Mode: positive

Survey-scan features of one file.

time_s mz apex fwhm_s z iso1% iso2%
260 102.013 8.1e0 6 - - -
261 339.088 2.4e1 4 - - -
261 186.958 2.3e1 5 - - -
261 112.014 1.3e1 7 - - -
262 612.167 8.1e0 6 - - -
262 611.154 2.4e1 4 - - -
263 810.118 4.4e1 4 - - -
263 472.045 8.1e0 4 - - -
264 785.196 1.5e1 4 - - -
265 802.199 2.3e1 3 - - -
265 842.145 1.9e1 4 - - -
265 657.174 1.5e1 3 - - -
265 143.110 1.2e1 3 - - -
265 130.018 6.1e0 3 - - -
265 841.130 4.5e1 4 - - -
265 1303.266 3.3e1 3 - - -
265 836.215 7.1e0 3 - - -
266 159.965 8.1e0 10 - - -
266 142.963 6.1e0 4 - - -
267 201.012 1.9e1 9 - - -
268 481.231 4.7e1 4 - - -
268 186.967 2.4e1 6 - - -
268 235.182 1.0e1 6 - - -
268 580.171 2.0e1 6 - - -
269 496.217 1.7e1 3 - - -
269 100.510 1.3e1 9 - - -
269 483.239 4.9e1 4 - - -
269 102.093 2.1e1 23 - - -
269 102.012 8.1e0 5 - - -
270 483.247 4.6e1 4 - - -
270 626.198 3.1e1 4 - - -
270 155.005 2.5e1 6 - - -
270 737.081 1.1e1 5 - - -
270 182.982 1.2e1 7 - - -
270 130.010 7.1e0 3 - - -
271 653.139 3.3e1 4 - - -
271 128.952 2.8e1 3 - - -
271 715.144 3.1e1 3 - - -
271 114.972 1.0e1 8 - - -
271 159.975 9.1e0 5 - - -
272 158.004 1.6e1 4 - - -
272 580.174 1.1e1 2 - - -
272 112.963 7.1e0 4 - - -
272 596.176 4.1e1 3 - - -
272 143.959 7.5e0 5 - - -
273 147.046 1.2e1 2 - - -
275 577.160 2.2e1 5 - - -
275 788.211 2.3e1 2 - - -
275 115.965 9.8e0 5 - - -
276 128.959 2.9e1 5 - - -
276 158.007 2.2e1 5 - - -
277 581.166 2.1e1 3 - - -
277 159.964 9.1e0 5 - - -
277 117.939 8.5e0 4 - - -
277 347.174 5.1e1 3 - - -
277 128.954 3.5e1 19 - - -
277 107.068 8.1e0 3 - - -
278 163.135 2.7e1 3 - - -
278 143.961 9.1e0 7 - - -
279 137.058 1.2e1 4 - - -
279 139.962 6.1e0 4 - - -
279 505.201 2.2e1 2 - - -
279 670.177 1.3e1 3 - - -
280 111.021 3.5e1 31 - - -
280 609.188 2.4e1 4 - - -
280 597.176 7.1e0 5 - - -
282 102.091 1.9e1 5 - - -
282 112.015 1.6e1 6 - - -
282 114.971 1.4e1 3 - - -
284 186.959 2.5e1 5 - - -
284 169.981 8.1e0 4 - - -
284 117.963 6.1e0 6 - - -
284 158.008 1.9e1 9 - - -
284 110.021 1.4e1 16 - - -
284 115.965 1.3e1 7 - - -
285 437.993 1.4e1 4 - - -
285 145.937 9.1e0 3 - - -
285 577.154 2.4e1 4 1 53 -
286 111.986 1.3e1 7 - - -
286 479.121 3.8e1 3 - - -
286 130.006 1.2e1 3 - - -
287 155.002 2.7e1 5 - - -
287 596.176 1.3e1 6 - - -
287 185.991 1.0e1 4 - - -
288 577.164 4.2e1 10 - - -
289 595.178 3.9e1 13 - - -
289 171.995 7.1e0 5 - - -
291 815.208 2.7e1 3 - - -
291 1594.355 2.1e1 3 - - -
291 1626.368 1.1e1 3 - - -
291 900.150 1.0e1 3 - - -
292 795.138 4.9e1 3 - - -
292 854.124 2.8e1 4 - - -
292 796.128 2.0e1 3 - - -
292 648.090 2.9e1 4 - - -
292 413.073 2.9e1 5 - - -
292 763.185 2.0e1 3 - - -
292 824.630 1.7e1 3 - - -
292 798.673 1.6e1 3 - - -
292 156.967 9.1e0 4 - - -
293 770.221 3.4e1 3 - - -
293 649.086 2.6e1 3 - - -
293 102.011 5.8e0 5 - - -
294 128.951 3.5e1 3 - - -
294 100.510 1.4e1 4 - - -
294 596.165 1.4e1 3 - - -
294 110.020 1.4e1 4 - - -
295 851.268 9.1e0 3 - - -
295 171.993 8.8e0 5 - - -
295 301.077 4.8e1 3 - - -
295 111.020 4.0e1 20 - - -
295 155.002 2.5e1 6 - - -
295 677.195 2.5e1 5 - - -
295 169.982 1.1e1 3 - - -
296 117.941 1.1e1 4 - - -
296 111.518 7.4e0 3 - - -
297 207.075 2.8e1 3 - - -
298 567.185 2.8e1 3 - - -
298 112.019 2.0e1 18 - - -
298 624.301 1.7e1 9 - - -
298 355.123 2.2e1 4 - - -
298 159.967 1.2e1 9 - - -
299 672.210 3.1e1 3 - - -
299 143.966 1.2e1 3 - - -
300 186.961 3.1e1 10 - - -
300 112.963 1.1e1 5 - - -
301 594.278 2.5e1 11 - - -
301 493.142 1.9e1 6 - - -
301 158.004 1.4e1 5 - - -
301 114.974 1.1e1 9 - - -
302 241.897 7.1e0 5 - - -
303 595.168 3.5e1 4 - - -
303 331.089 2.8e1 2 - - -
303 186.957 2.1e1 4 - - -
303 100.509 1.3e1 7 - - -
303 149.957 7.4e0 4 - - -
303 111.518 6.1e0 5 - - -
303 111.989 1.6e1 7 - - -
304 130.008 7.4e0 5 - - -
304 787.252 6.1e0 3 1 67 -
305 186.961 3.3e1 6 - - -
305 128.955 4.2e1 12 - - -
306 110.019 1.1e1 6 - - -
307 111.983 1.7e1 5 - - -
307 185.990 1.4e1 3 - - -
307 143.964 1.3e1 7 - - -
308 112.016 1.5e1 4 - - -
308 155.004 3.5e1 6 - - -
309 158.007 1.9e1 15 - - -
309 788.224 5.5e0 4 - - -
310 110.020 2.0e1 18 - - -
310 201.012 1.3e1 5 - - -
310 639.197 4.1e1 2 - - -
311 111.990 1.2e1 5 - - -
311 111.520 6.1e0 5 - - -
312 655.195 1.9e1 4 - - -
312 114.969 1.2e1 8 - - -
312 433.123 1.9e1 3 - - -
313 357.131 2.3e1 4 - - -
313 115.965 1.6e1 9 - - -
313 117.963 7.2e0 3 - - -
313 156.965 5.8e0 5 - - -
314 105.037 1.9e1 3 - - -
314 171.994 1.1e1 7 - - -
314 201.013 1.5e1 4 - - -
315 155.002 3.0e1 9 - - -
316 142.963 9.1e0 4 - - -
316 186.960 2.8e1 7 - - -
316 149.028 1.7e1 4 - - -
317 1530.281 2.3e1 3 - - -
318 592.060 5.1e1 4 - - -
318 757.197 3.2e1 2 - - -
318 590.081 3.0e1 2 - - -
318 509.130 1.3e1 7 - - -
318 1009.221 2.4e1 4 - - -
319 829.185 3.1e1 4 - - -
319 100.509 1.2e1 8 - - -
319 629.112 6.1e0 4 - - -
320 515.144 1.4e1 5 - - -
320 191.147 4.5e1 3 - - -
320 115.962 1.4e1 4 - - -
320 143.964 1.3e1 3 - - -
321 133.105 4.2e1 3 - - -
321 169.977 1.1e1 4 - - -
321 406.137 7.1e0 4 - - -
321 195.141 3.4e1 4 - - -
321 139.992 9.6e0 4 - - -
321 117.940 8.1e0 8 - - -
322 112.019 1.9e1 17 - - -
322 128.956 4.1e1 22 - - -
323 115.969 1.2e1 7 - - -
323 201.012 1.8e1 15 - - -
323 126.954 7.2e0 4 - - -
324 520.235 2.4e1 3 - - -
324 144.990 6.1e0 6 - - -
324 130.970 4.4e1 17 - - -
325 114.974 1.5e1 6 - - -
325 303.882 7.1e0 4 - - -
326 149.033 7.1e0 4 - - -
326 802.253 6.1e0 6 - - -
